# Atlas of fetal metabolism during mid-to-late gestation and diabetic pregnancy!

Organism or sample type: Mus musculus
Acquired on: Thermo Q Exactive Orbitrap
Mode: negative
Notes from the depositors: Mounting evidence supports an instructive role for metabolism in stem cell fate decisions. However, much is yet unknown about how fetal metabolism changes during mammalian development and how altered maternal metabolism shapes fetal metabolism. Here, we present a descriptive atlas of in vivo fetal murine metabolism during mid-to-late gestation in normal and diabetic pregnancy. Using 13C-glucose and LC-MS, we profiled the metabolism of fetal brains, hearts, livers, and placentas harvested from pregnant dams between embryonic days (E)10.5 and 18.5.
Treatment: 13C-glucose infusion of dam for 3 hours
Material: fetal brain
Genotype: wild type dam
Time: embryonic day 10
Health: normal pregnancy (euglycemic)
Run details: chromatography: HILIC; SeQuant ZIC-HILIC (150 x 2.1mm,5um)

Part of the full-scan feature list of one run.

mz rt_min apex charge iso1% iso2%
526.762 17.03 6.4e4 - - -
490.779 17.03 6.4e4 - - -
422.797 17.03 5.7e4 - - -
670.683 17.03 5.6e4 - - -
160.926 17.03 5.0e4 - - -
72.961 17.03 4.9e4 - - -
444.779 17.03 4.8e4 - - -
572.725 17.03 4.8e4 - - -
159.964 17.03 4.7e4 - - -
160.895 17.03 4.7e4 - - -
72.952 17.03 4.4e4 - - -
116.966 17.03 3.5e4 - - -
182.951 17.03 2.6e4 - - -
298.861 17.09 2.6e5 - - -
336.817 17.09 1.8e5 - - -
420.799 17.09 1.8e5 - - -
172.925 17.09 1.8e5 - - -
203.907 17.09 1.5e5 - - -
146.985 17.09 1.4e5 - - -
100.988 17.09 1.3e5 - - -
254.871 17.09 1.2e5 - - -
141.972 17.09 1.2e5 - - -
480.736 17.09 1.1e5 - - -
292.827 17.09 1.1e5 - - -
382.843 17.09 1.0e5 - - -
466.760 17.09 1.0e5 - - -
262.903 17.09 1.0e5 - - -
285.854 17.09 1.0e5 - - -
97.982 17.09 1.0e5 - - -
284.885 17.09 1.0e5 - - -
360.796 17.09 9.9e4 - - -
212.957 17.09 9.3e4 - - -
218.913 17.09 9.3e4 - - -
177.930 17.09 9.1e4 - - -
138.898 17.09 8.0e4 - - -
586.700 17.09 6.6e4 - - -
692.664 17.09 6.1e4 - - -
325.846 17.09 5.1e4 - - -
224.883 17.09 5.0e4 - - -
159.005 17.09 4.9e4 - - -
182.866 17.09 4.5e4 - - -
240.895 17.09 4.2e4 - - -
648.700 17.09 3.9e4 - - -
509.757 17.09 3.5e4 - - -
814.603 17.09 3.3e4 - - -
116.954 17.14 1.3e5 - - -
125.003 17.14 6.5e4 - - -
116.941 17.14 5.4e4 - - -
100.963 17.14 4.4e4 - - -
194.948 17.14 4.0e4 - - -
119.000 17.14 3.7e4 - - -
174.917 17.14 3.6e4 - - -
116.949 17.14 3.3e4 - - -
116.945 17.20 1.1e5 - - -
182.954 17.20 8.3e4 - - -
106.992 17.20 8.3e4 - - -
138.985 17.20 7.5e4 - - -
178.974 17.20 3.7e4 - - -
456.776 17.20 3.3e4 - - -
615.721 17.20 2.2e4 - - -
116.993 17.25 1.2e5 - - -
798.628 17.25 4.9e4 - - -
72.985 17.25 3.6e4 - - -
383.855 17.25 3.4e4 - - -
607.734 17.31 3.2e4 - - -
408.854 17.31 2.9e4 - - -
599.747 17.31 2.6e4 - - -
355.872 17.37 3.2e4 - - -
628.768 17.37 2.7e4 - - -
100.991 17.37 2.5e4 - - -
477.810 17.37 2.4e4 - - -
375.867 17.37 2.3e4 - - -
994.582 17.37 2.1e4 - - -
184.951 17.42 1.8e4 - - -
596.742 17.42 1.8e4 - - -
501.770 17.48 3.5e4 - - -
95.004 17.54 1.9e4 - - -
830.575 17.54 1.8e4 - - -
626.693 17.54 1.7e4 - - -
792.620 17.54 1.7e4 - - -
686.656 17.60 2.5e4 - - -
520.728 17.60 2.4e4 - - -
506.751 17.60 2.2e4 - - -
648.701 17.60 2.1e4 - - -
182.979 17.60 2.0e4 - - -
708.638 17.60 1.8e4 - - -
588.698 17.60 1.8e4 - - -
522.726 17.60 1.3e4 - - -
808.592 17.60 1.3e4 - - -
398.791 17.66 1.2e5 - - -
480.736 17.66 1.0e5 - - -
182.898 17.66 8.6e4 - - -
564.720 17.66 5.9e4 - - -
602.675 17.66 3.2e4 - - -
444.780 17.66 2.7e4 - - -
184.895 17.66 2.5e4 - - -
642.692 17.66 2.2e4 - - -
184.987 17.66 2.2e4 - - -
664.676 17.66 2.1e4 - - -
566.717 17.66 2.0e4 - - -
626.719 17.66 1.8e4 - - -
604.672 17.66 1.8e4 - - -
486.785 17.66 1.7e4 - - -
582.690 17.66 1.6e4 - - -
453.768 17.66 1.2e4 - - -
628.690 17.66 1.1e4 - - -
506.779 17.66 1.0e4 - - -
358.799 17.72 1.7e5 - - -
420.799 17.72 9.1e4 - - -
442.782 17.72 7.3e4 - - -
292.827 17.72 6.5e4 - - -
414.765 17.72 5.4e4 - - -
458.756 17.72 4.9e4 - - -
496.710 17.72 4.8e4 - - -
360.797 17.72 4.7e4 - - -
580.694 17.72 3.7e4 - - -
338.815 17.72 3.5e4 - - -
482.734 17.72 3.4e4 - - -
520.756 17.72 3.4e4 - - -
504.782 17.72 3.2e4 - - -
422.797 17.72 2.9e4 - - -
184.893 17.72 2.9e4 - - -
542.737 17.72 2.7e4 - - -
416.763 17.72 1.8e4 - - -
294.825 17.72 1.8e4 - - -
94.955 17.72 1.7e4 - - -
438.771 17.72 1.7e4 - - -
522.753 17.72 1.5e4 - - -
536.702 17.72 1.5e4 - - -
91.030 17.72 1.2e4 - - -
620.711 17.72 1.2e4 - - -
196.925 17.72 1.0e4 - - -
336.817 17.78 1.3e5 - - -
298.861 17.78 6.8e4 - - -
182.956 17.78 5.7e4 - - -
436.773 17.78 5.0e4 - - -
374.772 17.78 3.7e4 - - -
232.904 17.78 2.9e4 - - -
398.817 17.78 2.8e4 - - -
380.821 17.78 2.3e4 - - -
460.753 17.78 1.7e4 - - -
300.859 17.78 1.7e4 - - -
314.850 17.78 1.5e4 - - -
117.953 17.78 1.5e4 - - -
502.760 17.78 1.4e4 - - -
161.943 17.78 1.3e4 - - -
498.736 17.78 1.2e4 - - -
340.829 17.78 1.1e4 - - -
158.936 17.78 9.5e3 - - -
135.065 17.78 9.4e3 - - -
298.876 17.84 3.0e4 - - -
266.010 17.84 2.4e4 - - -
185.028 17.84 2.3e4 - - -
376.799 17.84 1.9e4 - - -
94.969 17.84 1.5e4 - - -
294.851 17.84 1.2e4 - - -
420.814 17.84 1.0e4 - - -
254.862 17.90 3.2e4 - - -
360.825 17.90 2.9e4 - - -
482.762 17.90 1.9e4 - - -
324.855 17.90 1.8e4 - - -
256.863 17.90 1.7e4 - - -
442.769 17.90 1.7e4 - - -
466.788 17.90 1.6e4 - - -
458.802 17.90 1.3e4 - - -
190.891 17.90 1.1e4 - - -
378.800 17.90 1.1e4 - - -
428.793 17.90 1.1e4 - - -
272.837 17.90 9.9e3 - - -
336.808 17.90 9.6e3 - - -
354.830 17.90 9.2e3 - - -
172.916 17.96 6.7e4 - - -
156.938 17.96 4.5e4 - - -
278.877 17.96 3.7e4 - - -
426.794 17.96 2.3e4 - - -
320.834 17.96 2.1e4 - - -
364.848 17.96 2.0e4 - - -
134.924 17.96 1.5e4 - - -
296.856 17.96 1.3e4 - - -
480.781 17.96 1.1e4 - - -
266.892 17.96 9.8e3 - - -
280.875 17.96 9.8e3 - - -
192.915 17.96 8.9e3 - - -
210.925 18.02 3.7e4 - - -
222.910 18.02 3.2e4 - - -
338.844 18.02 1.2e4 - - -
222.020 18.02 1.1e4 - - -
306.002 18.02 1.0e4 - - -
332.865 18.02 9.7e3 - - -
196.931 18.02 9.5e3 - - -
264.901 18.02 9.3e3 - - -
238.888 18.08 6.1e4 - - -
182.896 18.08 5.8e4 - - -
270.893 18.08 3.4e4 - - -
344.851 18.08 3.4e4 - - -
174.917 18.08 2.3e4 - - -
410.822 18.08 2.0e4 - - -
250.918 18.08 1.8e4 - - -
240.921 18.08 1.4e4 - - -
308.882 18.08 1.3e4 - - -
348.873 18.08 1.2e4 - - -
450.814 18.08 1.0e4 - - -
146.986 18.08 1.0e4 - - -
287.992 18.08 9.3e3 - - -
352.841 18.08 8.8e3 - - -
183.028 18.14 7.4e4 - - -
262.903 18.14 5.2e4 - - -
304.860 18.14 2.4e4 - - -
240.889 18.14 2.4e4 - - -
103.998 18.14 1.8e4 - - -
322.870 18.14 1.6e4 - - -
280.882 18.14 1.6e4 - - -
327.984 18.14 1.5e4 - - -
95.004 18.14 1.5e4 - - -
392.834 18.14 1.4e4 - - -
442.829 18.14 1.4e4 - - -
330.859 18.14 1.3e4 - - -
393.956 18.14 1.1e4 - - -
358.846 18.14 9.6e3 - - -
434.840 18.14 8.8e3 - - -
370.852 18.20 2.1e4 - - -
292.875 18.20 1.5e4 - - -
394.848 18.20 1.4e4 - - -
476.816 18.20 1.1e4 - - -
178.902 18.26 1.9e4 - - -
146.965 18.26 1.4e4 - - -
316.892 18.26 1.3e4 - - -
188.938 18.32 1.9e5 - - -
228.931 18.32 1.3e5 - - -
206.949 18.32 7.4e4 - - -
294.903 18.32 4.5e4 - - -
328.878 18.32 2.8e4 - - -
266.929 18.32 2.8e4 - - -
334.896 18.32 2.5e4 - - -
200.956 18.38 6.2e4 - - -
182.992 18.38 6.1e4 - - -
182.956 18.38 5.3e4 - - -
312.901 18.38 2.6e4 - - -
272.922 18.38 1.6e4 - - -
400.867 18.38 1.2e4 - - -
224.915 18.44 3.1e4 - - -
184.989 18.44 1.9e4 - - -
288.886 18.44 1.7e4 - - -
247.930 18.44 1.0e4 - - -
162.959 18.50 4.5e4 - - -
248.927 18.50 1.2e4 - - -
183.030 18.56 7.6e4 - - -
118.950 18.56 2.5e4 - - -
231.914 18.56 1.3e4 - - -
426.854 18.56 8.9e3 - - -
182.936 18.62 6.2e4 - - -
154.946 18.62 2.3e4 - - -
306.897 18.62 2.1e4 - - -
206.936 18.62 1.8e4 - - -
260.923 18.62 1.7e4 - - -
264.908 18.62 1.2e4 - - -
246.929 18.68 6.9e4 - - -
78.958 18.68 1.9e4 - - -
182.898 18.74 6.9e4 - - -
158.943 18.80 3.5e4 - - -
184.986 18.80 2.3e4 - - -
165.942 18.80 1.5e4 - - -
227.915 18.80 1.0e4 - - -
342.872 18.86 1.3e4 - - -
182.956 18.92 5.7e4 - - -
300.916 18.92 1.5e4 - - -
258.947 18.92 1.3e4 - - -
182.896 18.98 7.0e4 - - -
276.901 18.98 2.3e4 - - -
174.966 18.98 8.9e3 - - -
234.944 19.10 3.4e4 - - -
336.867 19.10 2.9e4 - - -
376.860 19.16 2.9e4 - - -
136.961 19.16 1.6e4 - - -
189.958 19.16 1.5e4 - - -
118.008 19.16 1.4e4 - - -
143.914 19.16 1.1e4 - - -
258.891 19.16 1.1e4 - - -
436.825 19.16 1.0e4 - - -
352.894 19.22 1.7e4 - - -
134.984 19.28 6.5e4 - - -
184.951 19.28 1.7e4 - - -
192.918 19.28 1.7e4 - - -
133.017 19.34 1.6e4 - - -
296.882 19.46 1.8e4 - - -
294.911 19.52 3.8e4 - - -
123.945 19.58 1.6e4 - - -
182.938 19.70 5.4e4 - - -
394.859 19.70 1.5e4 - - -
316.881 19.70 1.2e4 - - -
182.927 19.70 1.1e4 - - -
254.919 19.76 1.5e5 - - -
194.951 19.76 1.2e5 - - -
94.982 19.76 1.2e4 - - -
330.913 19.76 9.7e3 - - -
183.030 19.88 6.0e4 - - -
185.028 19.88 2.2e4 - - -
94.955 19.88 1.2e4 - - -
174.966 19.88 1.0e4 - - -
182.935 19.93 7.7e4 - - -
154.958 19.93 6.3e4 - - -
182.955 19.93 5.9e4 - - -
194.963 19.93 2.1e4 - - -
95.004 19.93 1.7e4 - - -
94.969 19.93 1.4e4 - - -
224.947 19.93 1.2e4 - - -
156.948 19.93 1.1e4 - - -
176.941 20.00 3.1e4 - - -
234.932 20.00 2.0e4 - - -
120.971 20.06 1.8e5 - - -
178.974 20.06 3.0e4 - - -
346.876 20.06 1.1e4 - - -
182.899 20.11 6.7e4 - - -
184.989 20.11 1.9e4 - - -
182.984 20.11 1.2e4 - - -
447.995 20.11 1.1e4 - - -
182.987 20.17 6.7e4 - - -
254.930 20.17 2.3e4 - - -
355.877 20.17 9.9e3 - - -
262.907 20.23 2.9e4 - - -
234.925 20.23 1.1e4 - - -
358.837 20.29 9.2e3 - - -
182.999 20.41 1.7e4 - - -
300.904 20.47 1.7e4 - - -
169.086 20.47 1.2e4 - - -
158.117 20.47 9.3e3 - - -
184.987 20.52 2.4e4 - - -
141.965 20.52 2.0e4 - - -
184.951 20.52 1.6e4 - - -
315.885 20.52 1.5e4 - - -
184.930 20.52 1.5e4 - - -
184.892 20.59 2.6e4 - - -
350.894 20.59 1.4e4 - - -
182.897 20.65 8.4e4 - - -
354.878 20.65 5.4e4 - - -
212.962 20.65 1.0e4 - - -
182.991 20.70 6.9e4 - - -
96.959 20.70 1.4e4 - - -
87.019 20.76 1.0e4 - - -
94.982 20.88 1.4e4 - - -
183.028 21.00 8.7e4 - - -
95.016 21.00 9.7e3 - - -
232.936 21.11 1.4e4 - - -
165.997 21.11 9.1e3 - - -
125.023 21.11 9.1e3 - - -
198.949 21.23 1.9e4 - - -
328.887 21.23 1.9e4 - - -
154.946 21.23 1.7e4 - - -
117.039 21.29 1.2e4 - - -
100.003 21.40 9.4e3 - - -
174.973 21.46 1.2e4 - - -
252.943 21.52 3.0e4 - - -
255.918 21.52 1.9e4 - - -
348.861 21.52 1.6e4 - - -
173.969 21.52 1.6e4 - - -
182.991 21.57 6.4e4 - - -
372.876 21.57 2.2e4 - - -
184.989 21.57 2.2e4 - - -
184.936 21.57 1.2e4 - - -
256.915 21.57 1.1e4 - - -
192.975 21.63 2.2e4 - - -
492.860 21.63 8.9e3 - - -
150.937 21.69 1.5e4 - - -
94.982 21.75 1.4e4 - - -
94.969 21.81 1.4e4 - - -
268.920 21.87 1.4e4 - - -
182.896 21.92 6.5e4 - - -
292.916 21.92 2.1e4 - - -
142.962 21.92 2.1e4 - - -
152.926 21.92 1.4e4 - - -
182.981 21.92 1.4e4 - - -
245.977 21.92 1.2e4 - - -
174.966 21.92 1.1e4 - - -
276.926 21.98 1.9e4 - - -
272.916 22.03 1.9e4 - - -
370.892 22.03 1.2e4 - - -
208.953 22.09 1.1e4 - - -
182.943 22.09 1.0e4 - - -
350.019 22.09 9.2e3 - - -
182.899 22.16 6.7e4 - - -
94.982 22.16 1.3e4 - - -
290.927 22.21 1.1e4 - - -
83.993 22.21 1.1e4 - - -
182.930 22.27 3.4e4 - - -
243.980 22.27 3.3e4 - - -
212.949 22.27 2.9e4 - - -
232.949 22.27 2.4e4 - - -
174.966 22.27 8.9e3 - - -
168.960 22.33 5.5e4 - - -
154.971 22.33 4.1e4 - - -
312.909 22.33 2.4e4 - - -
228.927 22.33 1.7e4 - - -
288.070 22.33 1.5e4 - - -
164.938 22.33 9.8e3 - - -
152.982 22.44 4.1e4 - - -
176.935 22.44 3.1e4 - - -
251.947 22.44 3.0e4 - - -
240.022 22.44 1.1e4 - - -
272.929 22.44 1.1e4 - - -
74.992 22.50 8.7e4 - - -
